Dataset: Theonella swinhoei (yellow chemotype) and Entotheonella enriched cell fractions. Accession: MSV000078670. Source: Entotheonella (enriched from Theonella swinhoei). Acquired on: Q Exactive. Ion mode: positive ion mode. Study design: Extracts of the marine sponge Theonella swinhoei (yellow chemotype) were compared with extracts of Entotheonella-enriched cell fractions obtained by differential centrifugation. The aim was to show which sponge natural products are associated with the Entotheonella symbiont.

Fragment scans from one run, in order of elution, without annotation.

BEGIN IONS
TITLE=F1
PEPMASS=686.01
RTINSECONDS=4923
233.175 100
291.216 26
359.028 23
389.250 46
413.266 23
446.384 23
447.293 62
505.334 49
563.376 55
621.418 62
679.461 62
680.460 25
683.434 24
684.451 23
END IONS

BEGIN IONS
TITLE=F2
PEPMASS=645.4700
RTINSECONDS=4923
149.023 26
157.122 43
175.133 100
233.175 44
389.250 38
413.267 18
438.287 15
447.292 55
505.335 59
563.376 50
564.381 16
621.418 59
622.422 19
642.939 21
END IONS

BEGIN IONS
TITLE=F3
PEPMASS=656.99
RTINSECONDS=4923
157.122 42
159.138 11
175.133 100
176.136 11
227.200 20
233.174 41
291.216 11
389.250 19
413.267 11
447.293 31
505.334 27
563.376 28
621.418 30
622.420 10
END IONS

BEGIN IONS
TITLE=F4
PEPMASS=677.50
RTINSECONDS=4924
149.023 18
157.122 38
159.138 10
175.133 100
176.136 10
233.175 43
288.289 9
389.250 22
447.292 29
505.334 30
563.377 36
564.379 12
621.418 33
622.421 12
END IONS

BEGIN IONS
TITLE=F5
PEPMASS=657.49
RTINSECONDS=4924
157.122 46
175.133 100
176.136 11
227.200 24
233.175 43
331.209 11
389.250 31
413.266 17
447.292 38
505.335 38
563.376 42
564.379 11
621.417 41
622.419 13
END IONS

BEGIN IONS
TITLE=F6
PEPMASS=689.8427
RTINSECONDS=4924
149.023 91
157.122 43
175.133 100
233.174 51
301.141 28
389.250 36
413.266 51
447.293 36
505.335 37
563.376 39
621.418 37
679.459 40
687.472 43
687.802 25
END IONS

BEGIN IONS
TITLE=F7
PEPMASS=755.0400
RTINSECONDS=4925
157.122 31
175.133 76
233.175 37
389.250 78
447.293 95
505.334 100
563.376 94
564.380 34
621.419 99
622.421 34
679.460 87
680.462 31
737.503 74
738.506 35
END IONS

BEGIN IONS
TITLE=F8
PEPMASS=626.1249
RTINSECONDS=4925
149.023 90
157.122 31
167.034 11
175.133 68
227.200 100
233.174 29
389.250 15
425.827 9
447.292 23
481.817 12
505.334 21
506.336 8
563.377 21
621.418 24
END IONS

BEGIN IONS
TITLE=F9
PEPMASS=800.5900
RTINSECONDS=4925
167.034 100
168.037 14
175.133 34
233.174 17
389.250 8
447.290 9
505.335 10
563.374 10
621.416 14
679.462 13
737.503 14
738.502 7
795.544 15
796.547 6
END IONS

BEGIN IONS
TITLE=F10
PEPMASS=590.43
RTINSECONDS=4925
172.094 43
175.133 69
233.175 27
291.235 12
301.141 25
389.250 11
413.266 100
414.270 33
422.803 30
447.293 17
467.808 11
505.335 16
563.377 15
588.453 12
END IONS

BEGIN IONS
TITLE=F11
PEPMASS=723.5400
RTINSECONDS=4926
157.122 34
175.133 78
233.175 42
389.251 64
438.287 35
447.293 84
467.309 50
496.330 33
505.334 79
525.350 35
563.377 70
621.418 78
679.460 88
721.473 100
END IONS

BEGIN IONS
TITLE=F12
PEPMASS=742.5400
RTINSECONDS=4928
157.122 40
175.133 100
233.175 48
389.251 41
413.266 64
438.287 28
447.293 53
505.334 48
563.376 52
621.418 53
679.459 70
680.464 27
737.502 70
738.505 27
END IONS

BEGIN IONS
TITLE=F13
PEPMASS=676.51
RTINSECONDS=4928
149.023 20
157.122 42
159.138 11
175.133 100
176.137 9
233.175 40
291.217 9
389.251 18
393.297 10
447.292 26
505.334 27
563.377 28
621.420 31
622.425 11
END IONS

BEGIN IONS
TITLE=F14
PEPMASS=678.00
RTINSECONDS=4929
149.023 19
157.122 40
175.133 100
233.175 49
389.249 35
447.293 41
495.267 43
505.334 60
551.326 21
563.377 55
564.380 16
583.394 15
621.418 57
622.423 24
END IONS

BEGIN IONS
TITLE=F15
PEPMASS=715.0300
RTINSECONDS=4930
149.023 56
157.122 45
175.133 100
227.200 87
233.175 40
291.217 15
389.251 31
413.267 17
447.291 39
505.334 40
563.377 36
621.419 43
679.460 43
680.466 11
END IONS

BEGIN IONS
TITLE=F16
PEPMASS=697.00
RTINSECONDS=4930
149.024 30
157.122 29
175.133 78
233.175 41
331.209 32
389.251 78
413.266 66
447.293 100
505.334 89
506.337 28
563.377 82
621.418 77
679.460 65
680.463 27
END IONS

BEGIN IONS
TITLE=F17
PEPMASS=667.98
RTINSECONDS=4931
149.023 23
157.122 41
175.133 100
233.175 41
313.198 24
331.207 26
389.250 65
413.266 21
447.292 78
448.296 23
505.334 69
563.376 61
564.379 19
621.418 62
END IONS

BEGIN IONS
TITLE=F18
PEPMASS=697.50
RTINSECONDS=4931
175.133 65
233.175 32
309.202 29
331.209 32
389.251 87
413.266 51
447.293 98
448.297 30
505.335 100
563.377 88
621.418 80
622.423 29
679.460 76
680.465 29
END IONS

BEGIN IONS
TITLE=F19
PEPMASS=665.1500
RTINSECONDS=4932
157.122 43
159.138 11
175.133 100
233.175 50
359.030 12
389.251 26
439.203 24
447.293 27
495.265 55
496.267 18
505.334 26
563.376 28
621.419 33
663.445 36
END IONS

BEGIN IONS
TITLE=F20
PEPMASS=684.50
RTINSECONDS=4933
149.023 50
157.122 42
175.133 100
233.175 42
389.251 41
447.292 56
467.308 20
496.329 18
505.334 56
563.376 54
621.418 59
622.423 21
679.460 62
680.464 23
END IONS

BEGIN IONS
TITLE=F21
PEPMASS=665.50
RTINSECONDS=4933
157.122 43
175.133 100
233.175 41
313.198 17
389.251 54
438.288 17
447.293 59
467.308 18
495.266 31
496.267 16
505.334 61
563.376 56
621.418 56
663.446 34
END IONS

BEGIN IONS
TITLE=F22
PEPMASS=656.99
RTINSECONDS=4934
149.023 9
157.122 47
159.138 9
175.133 100
176.136 10
227.201 17
233.175 45
291.216 11
389.250 21
413.267 10
447.292 32
505.334 26
563.377 35
621.419 31
END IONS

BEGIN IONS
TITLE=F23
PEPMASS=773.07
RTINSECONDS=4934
175.133 100
233.174 47
301.140 14
383.204 45
389.250 18
413.265 55
414.267 13
447.293 27
505.333 21
563.376 23
621.418 24
679.460 26
737.502 33
771.487 42
END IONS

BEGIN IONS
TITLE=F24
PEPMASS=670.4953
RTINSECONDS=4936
149.023 100
157.122 30
167.034 8
175.133 69
227.201 71
233.175 34
389.251 19
413.268 11
447.292 23
505.334 25
506.339 10
563.376 22
621.417 24
622.421 11
END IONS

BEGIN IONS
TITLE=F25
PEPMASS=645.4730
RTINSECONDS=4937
149.023 23
157.122 41
175.133 100
233.175 41
331.209 13
389.250 40
413.266 19
447.292 46
448.296 13
505.335 49
506.337 13
563.377 46
621.419 58
622.421 18
END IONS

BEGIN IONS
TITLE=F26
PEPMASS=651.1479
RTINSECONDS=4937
149.023 16
157.122 46
175.133 100
176.136 10
233.175 45
265.962 21
389.250 19
447.294 20
505.336 18
563.376 22
621.419 23
648.773 23
649.108 14
649.425 22
END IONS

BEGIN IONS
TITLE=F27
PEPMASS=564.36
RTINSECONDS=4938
117.091 7
133.086 26
171.099 6
172.094 100
173.078 13
173.098 9
177.112 5
407.817 34
413.267 7
423.833 7
425.827 51
443.838 10
463.805 5
481.816 32
END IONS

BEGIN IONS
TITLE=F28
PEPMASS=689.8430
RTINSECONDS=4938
149.024 53
157.122 36
175.133 100
233.175 51
301.142 30
389.251 27
413.266 49
447.292 33
505.334 34
563.377 29
621.416 34
679.459 30
687.471 14
687.800 23
END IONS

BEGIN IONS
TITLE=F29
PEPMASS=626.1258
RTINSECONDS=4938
149.023 43
157.122 20
175.133 43
227.200 100
233.175 15
313.198 7
389.250 19
409.265 8
413.266 8
447.292 22
481.819 13
505.334 21
563.377 22
621.417 24
END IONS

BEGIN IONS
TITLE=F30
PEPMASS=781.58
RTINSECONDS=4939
175.133 63
233.175 30
389.251 29
393.297 100
413.266 51
447.292 38
467.308 16
496.329 13
505.334 43
563.376 41
621.418 47
679.460 49
680.463 14
737.502 47
END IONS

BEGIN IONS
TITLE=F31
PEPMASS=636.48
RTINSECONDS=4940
133.086 11
149.023 14
157.122 50
175.133 100
233.175 49
313.198 10
389.250 31
413.264 11
447.293 37
505.334 32
563.377 30
569.314 17
621.417 25
634.423 23
END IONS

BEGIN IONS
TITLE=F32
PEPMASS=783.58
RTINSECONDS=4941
175.133 33
233.175 16
389.251 35
393.297 100
394.301 25
413.266 47
447.293 48
505.334 45
563.377 43
621.418 43
622.422 18
679.460 45
737.501 40
738.507 17
END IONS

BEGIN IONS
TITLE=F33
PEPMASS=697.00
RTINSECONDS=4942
149.023 27
157.122 38
175.133 83
233.175 42
331.210 26
389.251 71
413.266 76
447.293 100
505.335 94
506.338 25
563.376 74
621.418 77
679.460 69
680.464 27
END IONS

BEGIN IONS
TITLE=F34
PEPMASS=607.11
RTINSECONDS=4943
133.086 71
157.122 45
175.133 100
176.137 13
177.112 11
217.105 20
233.175 40
265.961 12
291.216 11
389.253 17
447.293 21
505.337 20
563.379 22
605.395 12
END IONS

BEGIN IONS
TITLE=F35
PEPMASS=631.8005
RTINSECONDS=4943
157.122 45
175.133 100
227.201 22
228.204 19
233.175 42
301.141 18
389.251 31
413.266 57
422.803 34
447.293 36
505.334 29
563.377 32
621.418 30
629.425 18
END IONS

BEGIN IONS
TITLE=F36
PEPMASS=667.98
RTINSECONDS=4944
149.023 26
157.122 40
175.133 100
233.175 42
331.209 25
359.028 25
389.251 58
413.267 20
447.293 79
448.298 21
505.335 73
563.377 59
621.418 50
622.422 20
END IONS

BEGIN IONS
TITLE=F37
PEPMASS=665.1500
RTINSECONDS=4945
157.122 40
175.133 100
233.175 40
389.251 24
438.288 16
439.203 19
447.293 39
495.266 54
496.268 20
505.335 37
563.376 30
621.418 44
622.421 15
663.450 30
END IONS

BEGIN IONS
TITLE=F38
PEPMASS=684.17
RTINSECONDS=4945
149.023 41
157.122 41
175.133 100
233.175 49
389.251 27
446.385 16
447.293 40
505.334 33
563.376 39
621.418 39
622.423 14
679.460 43
680.462 16
681.467 12
END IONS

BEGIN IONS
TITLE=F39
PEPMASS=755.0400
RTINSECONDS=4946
175.133 64
331.209 27
389.251 85
447.293 100
505.335 84
506.338 28
563.377 96
564.381 32
621.418 90
622.422 33
679.460 84
680.464 31
737.502 79
738.507 32
END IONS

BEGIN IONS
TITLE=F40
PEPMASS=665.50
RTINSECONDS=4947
157.122 47
175.133 100
233.175 43
313.199 24
331.209 23
389.251 66
438.288 19
447.293 80
467.308 24
495.265 36
505.335 70
563.377 71
621.418 74
663.451 44
END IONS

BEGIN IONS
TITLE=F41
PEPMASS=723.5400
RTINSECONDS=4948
157.122 40
175.133 100
233.175 44
389.251 42
413.266 25
438.288 23
447.293 59
505.335 61
563.376 55
621.419 59
622.422 20
679.461 67
680.463 20
721.473 29
END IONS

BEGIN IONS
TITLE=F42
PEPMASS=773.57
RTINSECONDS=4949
175.133 68
233.174 41
301.141 27
383.204 64
389.249 30
413.266 100
414.270 37
447.293 42
505.335 41
563.378 44
621.417 40
679.461 52
737.501 43
771.487 69
END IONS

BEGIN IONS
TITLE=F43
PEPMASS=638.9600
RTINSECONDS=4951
149.023 25
157.122 27
175.133 73
233.175 34
313.198 26
331.209 30
389.251 79
447.293 100
448.297 21
505.335 78
506.337 23
563.377 64
621.419 64
622.422 21
END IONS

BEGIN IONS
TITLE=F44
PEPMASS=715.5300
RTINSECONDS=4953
149.023 52
157.122 40
175.133 88
227.201 100
233.175 41
389.251 32
413.267 12
447.293 39
505.334 41
563.377 41
621.419 40
622.422 13
679.460 42
680.461 15
END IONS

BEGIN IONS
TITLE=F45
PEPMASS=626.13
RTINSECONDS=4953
149.023 60
157.122 13
175.133 28
227.200 100
233.174 12
389.251 17
409.266 8
413.267 11
425.826 13
447.293 23
481.817 17
505.336 20
563.377 22
621.418 22
END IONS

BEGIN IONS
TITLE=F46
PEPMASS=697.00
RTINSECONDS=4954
157.122 27
175.133 64
233.175 29
389.251 85
413.266 73
447.293 100
505.335 87
506.337 26
563.377 77
564.380 30
621.418 75
622.422 26
679.461 70
680.463 29
END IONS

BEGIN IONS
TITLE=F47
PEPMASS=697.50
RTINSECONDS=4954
175.133 65
233.175 29
309.202 35
331.209 27
389.251 81
413.266 61
414.269 26
447.292 100
505.335 89
563.376 83
621.418 83
622.423 26
679.460 71
680.465 28
END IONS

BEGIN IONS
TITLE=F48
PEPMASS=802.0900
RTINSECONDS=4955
301.141 27
413.266 100
414.269 11
END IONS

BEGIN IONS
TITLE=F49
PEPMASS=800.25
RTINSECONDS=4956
167.034 100
175.133 39
233.175 21
389.250 16
438.287 13
447.293 26
505.334 23
563.376 27
621.418 28
679.459 28
737.501 32
795.545 34
796.547 14
797.549 14
END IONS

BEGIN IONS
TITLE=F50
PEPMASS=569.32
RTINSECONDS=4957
227.200 5
333.816 5
336.803 5
364.797 6
377.806 19
378.807 5
395.816 9
404.792 7
420.808 10
422.803 82
423.804 19
467.800 6
485.812 9
569.314 100
END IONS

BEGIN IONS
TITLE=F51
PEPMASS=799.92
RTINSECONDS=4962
167.034 100
175.133 30
389.251 23
438.288 21
447.293 32
467.309 18
505.336 33
563.376 24
621.419 33
679.459 37
737.502 45
738.504 19
795.544 46
797.549 35
END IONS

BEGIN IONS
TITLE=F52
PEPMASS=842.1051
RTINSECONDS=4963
117.091 78
149.023 35
175.133 48
389.251 67
447.292 81
505.335 86
563.377 80
621.418 100
679.460 97
680.460 43
737.501 100
738.508 35
795.543 86
796.550 39
END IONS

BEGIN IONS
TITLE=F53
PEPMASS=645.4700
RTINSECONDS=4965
149.023 29
157.122 44
175.133 100
233.175 47
389.251 70
409.266 28
413.266 32
438.287 33
447.293 94
505.335 90
563.377 84
621.419 96
622.422 32
642.939 38
END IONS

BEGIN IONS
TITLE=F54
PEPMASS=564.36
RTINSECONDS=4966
117.091 7
133.086 35
172.094 100
173.078 13
173.098 8
265.962 8
389.805 8
407.817 49
413.266 22
414.269 8
423.832 12
425.827 70
443.839 14
481.817 41
END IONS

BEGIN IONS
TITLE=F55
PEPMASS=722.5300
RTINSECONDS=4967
157.122 43
175.133 100
233.175 49
389.251 43
409.266 27
413.266 29
438.287 33
447.292 58
467.309 32
505.335 54
563.377 55
621.419 66
679.460 74
680.462 26
END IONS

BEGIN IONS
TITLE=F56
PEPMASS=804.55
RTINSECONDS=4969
171.005 4
175.133 5
189.016 5
301.141 29
302.144 6
413.266 100
414.269 31
415.271 7
802.886 6
END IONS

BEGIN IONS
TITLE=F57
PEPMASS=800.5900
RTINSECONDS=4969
167.034 100
175.133 28
233.174 16
389.252 20
447.293 28
467.307 17
496.329 16
505.334 27
563.374 20
621.417 25
679.460 29
737.503 32
738.507 16
795.545 43
END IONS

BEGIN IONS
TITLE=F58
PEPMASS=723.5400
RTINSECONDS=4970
157.122 42
175.133 100
233.175 51
389.250 59
413.266 27
438.287 29
447.293 82
467.307 33
505.335 76
563.376 76
621.418 81
679.460 81
680.463 25
721.472 43
END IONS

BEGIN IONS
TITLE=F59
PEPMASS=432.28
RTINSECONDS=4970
90.064 6
98.985 6
119.086 5
130.159 6
133.086 100
134.089 7
149.023 9
177.112 18
END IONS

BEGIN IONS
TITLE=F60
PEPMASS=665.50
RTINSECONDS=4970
149.024 14
157.122 49
175.133 100
233.174 52
359.030 14
389.251 46
439.204 20
447.293 53
495.265 43
496.268 21
505.335 49
563.376 46
621.418 41
663.443 27
END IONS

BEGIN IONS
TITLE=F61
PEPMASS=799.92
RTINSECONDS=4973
167.034 100
175.133 42
233.175 26
389.251 15
447.293 23
505.335 25
563.377 22
621.417 30
679.461 30
737.501 34
738.505 13
795.543 37
796.547 17
797.551 31
END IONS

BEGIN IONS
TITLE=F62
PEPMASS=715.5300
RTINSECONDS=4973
149.023 47
157.122 44
175.133 100
176.136 11
227.200 74
233.175 46
291.216 10
389.251 26
447.292 33
505.334 34
563.376 38
621.418 40
679.459 34
680.467 12
END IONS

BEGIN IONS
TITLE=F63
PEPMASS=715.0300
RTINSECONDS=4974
149.023 36
157.122 28
175.133 62
227.200 100
233.174 32
389.251 19
413.267 13
447.293 26
505.335 27
563.376 29
621.419 25
679.457 25
680.466 8
713.424 12
END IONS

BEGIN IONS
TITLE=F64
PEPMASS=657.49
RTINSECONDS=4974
157.122 44
175.133 100
176.136 12
227.201 26
233.175 42
389.251 33
413.266 18
447.293 51
505.334 46
506.339 10
563.376 48
564.380 11
621.419 39
622.422 15
END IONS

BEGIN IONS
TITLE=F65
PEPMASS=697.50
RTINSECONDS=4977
175.133 43
308.093 29
309.202 30
331.209 29
389.251 85
413.266 61
447.293 100
448.296 28
505.335 88
563.377 75
621.418 74
622.422 26
679.459 65
680.464 29
END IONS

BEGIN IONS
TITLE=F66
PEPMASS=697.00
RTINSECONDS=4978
149.023 26
157.122 29
175.133 70
233.174 28
331.209 31
389.251 80
413.266 69
447.293 100
505.335 90
506.338 26
563.376 82
621.418 68
679.460 63
680.462 25
END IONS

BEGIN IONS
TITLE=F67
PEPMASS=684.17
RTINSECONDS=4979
149.023 51
157.122 44
175.133 100
233.175 44
389.251 61
438.287 31
446.384 30
447.293 87
467.308 33
505.335 75
563.377 78
621.418 85
679.460 92
680.463 37
END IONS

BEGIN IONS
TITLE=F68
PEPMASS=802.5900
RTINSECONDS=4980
189.016 5
301.141 28
413.266 100
414.269 22
END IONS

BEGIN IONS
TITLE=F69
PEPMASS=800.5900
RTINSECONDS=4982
167.034 100
168.037 11
175.133 36
233.174 19
389.251 12
447.292 14
505.334 15
563.377 18
621.415 19
679.461 21
737.501 26
738.498 9
795.543 20
796.544 10
END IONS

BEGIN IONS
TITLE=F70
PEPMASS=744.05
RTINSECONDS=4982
175.133 79
184.073 43
233.175 45
389.251 65
413.266 89
438.287 53
447.292 90
496.330 46
505.334 79
563.376 78
621.418 91
679.460 98
737.502 100
738.506 46
END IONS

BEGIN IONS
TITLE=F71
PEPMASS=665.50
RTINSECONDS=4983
157.122 44
175.133 100
233.174 45
313.198 19
331.209 20
389.250 60
438.287 22
447.293 74
495.265 34
496.329 19
505.334 70
563.377 65
621.418 60
663.454 39
END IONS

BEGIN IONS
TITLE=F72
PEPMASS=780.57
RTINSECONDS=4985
175.133 100
233.175 54
389.251 48
438.287 38
447.293 63
467.308 38
496.329 35
505.335 62
525.350 34
563.377 63
621.419 73
679.460 79
737.502 89
738.506 37
END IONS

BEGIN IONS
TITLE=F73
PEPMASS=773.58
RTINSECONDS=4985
175.133 69
233.175 31
301.141 26
383.204 67
389.250 41
413.266 100
414.269 35
447.292 52
505.334 62
563.376 54
621.419 53
679.460 58
737.503 59
771.486 56
END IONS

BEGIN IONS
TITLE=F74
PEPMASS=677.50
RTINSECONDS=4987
149.023 16
157.122 34
175.133 100
233.175 45
247.207 14
288.290 13
389.251 34
447.293 39
505.334 41
506.338 13
563.375 42
621.417 44
622.422 14
675.499 12
END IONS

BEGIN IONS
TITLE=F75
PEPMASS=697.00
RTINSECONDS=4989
149.023 35
157.122 30
175.133 68
233.175 36
313.199 27
331.209 30
389.251 76
413.266 71
447.293 100
448.296 27
505.334 90
563.377 79
621.418 67
679.461 63
END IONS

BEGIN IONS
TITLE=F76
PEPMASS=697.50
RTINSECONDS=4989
157.122 29
175.133 71
233.175 33
309.203 29
389.251 80
413.266 63
447.293 100
505.335 93
506.340 29
563.377 77
621.417 70
622.422 28
679.460 68
680.464 30
END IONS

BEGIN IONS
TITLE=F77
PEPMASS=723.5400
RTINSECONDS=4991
157.122 44
175.133 100
233.175 47
389.251 72
438.288 35
447.292 95
467.307 30
496.330 32
505.334 89
525.350 36
563.376 84
621.418 92
679.460 100
721.473 55
END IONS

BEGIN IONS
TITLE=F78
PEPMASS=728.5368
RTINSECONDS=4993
157.122 41
175.133 100
233.175 44
389.250 71
447.293 88
505.335 76
563.376 65
564.379 35
621.417 76
622.421 36
679.460 64
680.464 42
726.165 49
726.499 52
END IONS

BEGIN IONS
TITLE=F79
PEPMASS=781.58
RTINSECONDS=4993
175.133 52
233.175 24
389.251 31
393.297 100
413.266 49
438.286 13
447.293 38
496.329 17
505.335 38
563.377 40
621.418 44
679.460 50
737.502 50
738.505 13
END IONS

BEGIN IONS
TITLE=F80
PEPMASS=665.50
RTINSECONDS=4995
157.122 49
175.133 100
233.174 47
313.198 22
331.209 23
389.251 74
409.266 21
438.288 25
447.292 92
495.266 37
505.334 88
563.377 79
621.418 78
663.456 44
END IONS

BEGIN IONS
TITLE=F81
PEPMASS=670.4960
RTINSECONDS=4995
149.023 100
157.122 15
167.034 9
175.133 37
227.200 85
233.174 18
389.250 20
413.266 10
447.293 24
505.334 23
563.376 18
564.380 10
621.418 18
668.458 10
END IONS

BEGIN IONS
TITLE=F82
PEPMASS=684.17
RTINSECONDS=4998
149.023 51
157.122 43
175.133 100
233.175 52
389.251 68
409.266 42
438.287 36
447.293 83
467.307 34
505.334 77
563.376 77
621.418 84
679.459 95
680.465 36
END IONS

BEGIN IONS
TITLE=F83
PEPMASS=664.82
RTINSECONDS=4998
157.122 43
175.133 100
233.175 45
389.251 33
409.266 17
438.288 15
439.203 16
447.293 41
495.266 42
496.268 18
505.334 39
563.377 44
621.418 42
622.422 16
END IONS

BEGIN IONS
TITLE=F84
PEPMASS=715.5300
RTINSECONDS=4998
149.023 62
157.122 44
175.133 97
227.200 100
228.204 14
233.175 50
389.251 35
447.293 52
505.334 49
563.376 50
621.417 51
622.423 16
679.460 51
680.463 16
END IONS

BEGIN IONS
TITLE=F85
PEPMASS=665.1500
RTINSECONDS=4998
149.023 15
157.122 47
175.133 100
233.174 45
389.251 32
409.266 15
439.202 22
447.292 35
495.266 49
496.267 25
505.335 32
563.377 36
621.418 40
663.444 30
END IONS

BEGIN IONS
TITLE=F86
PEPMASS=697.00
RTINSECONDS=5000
157.122 32
175.133 84
233.175 37
331.209 30
389.251 83
413.266 59
447.293 100
505.334 90
563.376 83
564.380 26
621.418 68
622.420 26
679.460 72
680.463 28
END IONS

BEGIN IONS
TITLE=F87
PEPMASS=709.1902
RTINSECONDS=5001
157.122 42
175.133 100
227.201 16
233.174 46
389.251 16
413.266 14
447.293 20
505.334 24
563.376 19
621.418 20
679.460 28
706.817 38
707.152 39
707.487 81
END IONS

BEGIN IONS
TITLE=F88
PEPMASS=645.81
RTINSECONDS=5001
149.023 29
157.122 47
175.133 99
233.175 50
389.250 72
409.266 29
438.288 32
447.293 100
467.308 30
505.335 86
563.376 84
564.380 29
621.418 100
622.422 34
END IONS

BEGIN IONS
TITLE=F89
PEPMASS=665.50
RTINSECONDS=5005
157.122 45
175.133 100
233.174 45
389.251 54
409.267 17
438.289 17
439.203 18
447.293 67
495.265 42
496.267 20
505.334 55
563.377 59
621.418 64
663.454 39
END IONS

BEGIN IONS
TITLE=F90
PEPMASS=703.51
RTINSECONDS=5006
157.122 35
175.133 81
233.175 44
389.250 63
438.287 35
447.292 85
496.329 33
505.334 77
563.376 82
621.418 89
679.460 99
680.464 35
700.981 39
701.387 100
END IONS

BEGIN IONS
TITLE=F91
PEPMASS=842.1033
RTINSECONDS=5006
117.091 95
175.133 65
389.250 70
447.293 83
505.334 96
563.377 90
621.418 97
622.420 34
679.461 95
680.464 39
737.501 100
738.507 38
795.544 96
796.547 41
END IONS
